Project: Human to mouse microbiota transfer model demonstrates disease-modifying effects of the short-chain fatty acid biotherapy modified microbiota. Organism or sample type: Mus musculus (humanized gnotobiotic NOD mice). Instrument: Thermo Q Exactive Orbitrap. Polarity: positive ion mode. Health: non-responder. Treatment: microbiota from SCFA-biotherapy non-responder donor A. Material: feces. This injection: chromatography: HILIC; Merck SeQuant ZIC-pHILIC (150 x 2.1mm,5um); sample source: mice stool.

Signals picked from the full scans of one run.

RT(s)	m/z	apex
591	148.061	1.4e6
591	363.155	1.3e6
591	209.093	1.3e6
591	304.103	1.2e6
592	253.094	5.7e6
592	309.107	2.3e6
592	316.101	2.0e6
592	336.129	1.2e6
592	409.171	1.2e6
593	154.087	4.5e6
593	167.038	3.5e6
593	320.134	2.5e6
593	410.157	1.6e6
593	113.035	1.5e6
593	315.105	1.4e6
593	201.076	1.3e6
593	353.135	1.3e6
593	149.081	1.2e6
593	385.162	1.2e6
593	270.182	1.1e6
594	164.075	2.5e6
594	414.139	1.9e6
594	397.163	1.4e6
594	206.139	1.3e6
594	358.112	1.2e6
594	214.091	1.2e6
594	297.109	1.1e6
594	243.123	1.1e6
595	129.105	3.7e6
595	259.080	2.1e6
595	383.182	1.8e6
595	171.065	1.5e6
595	444.187	1.3e6
595	103.054	1.2e6
595	161.092	1.1e6
596	276.108	4.0e6
596	209.129	1.8e6
597	410.131	4.2e6
597	392.182	3.1e6
597	207.080	3.1e6
597	406.149	2.4e6
597	219.114	1.9e6
597	270.110	1.8e6
597	307.128	1.4e6
597	423.178	1.3e6
597	118.065	1.3e6
597	197.101	1.2e6
598	368.133	4.4e6
598	294.120	3.4e6
598	167.082	3.2e6
598	211.134	1.5e6
598	267.097	1.2e6
599	190.098	3.5e6
599	208.083	3.5e6
599	126.066	2.2e6
599	193.098	1.8e6
599	330.192	1.5e6
599	247.154	1.4e6
599	395.182	1.2e6
599	389.240	1.1e6
599	450.161	1.1e6
600	309.181	3.4e6
600	378.118	2.3e6
600	229.144	2.2e6
601	358.163	3.8e6
601	426.224	3.0e6
601	239.140	2.8e6
601	206.066	2.8e6
601	198.113	2.4e6
601	148.112	2.3e6
601	332.171	1.9e6
601	257.151	1.8e6
601	321.144	1.4e6
601	211.071	1.3e6
602	172.097	3.2e6
602	201.096	2.6e6
602	370.149	1.5e6
602	292.118	1.1e6
602	278.139	1.1e6
603	329.134	2.0e6
604	331.150	2.0e6
604	230.994	1.6e6
604	421.307	1.2e6
605	397.171	1.2e6
605	209.012	4.6e6
606	541.339	3.2e6
606	147.065	2.2e6
606	137.027	2.1e6
606	199.108	1.5e6
606	386.146	1.3e6
606	331.100	1.2e6
607	186.113	3.6e6
607	565.156	2.3e6
607	195.087	2.0e6
607	305.151	1.6e6
607	266.175	1.5e6
608	200.129	3.4e6
608	381.166	2.5e6
608	217.091	1.8e6
608	242.124	1.3e6
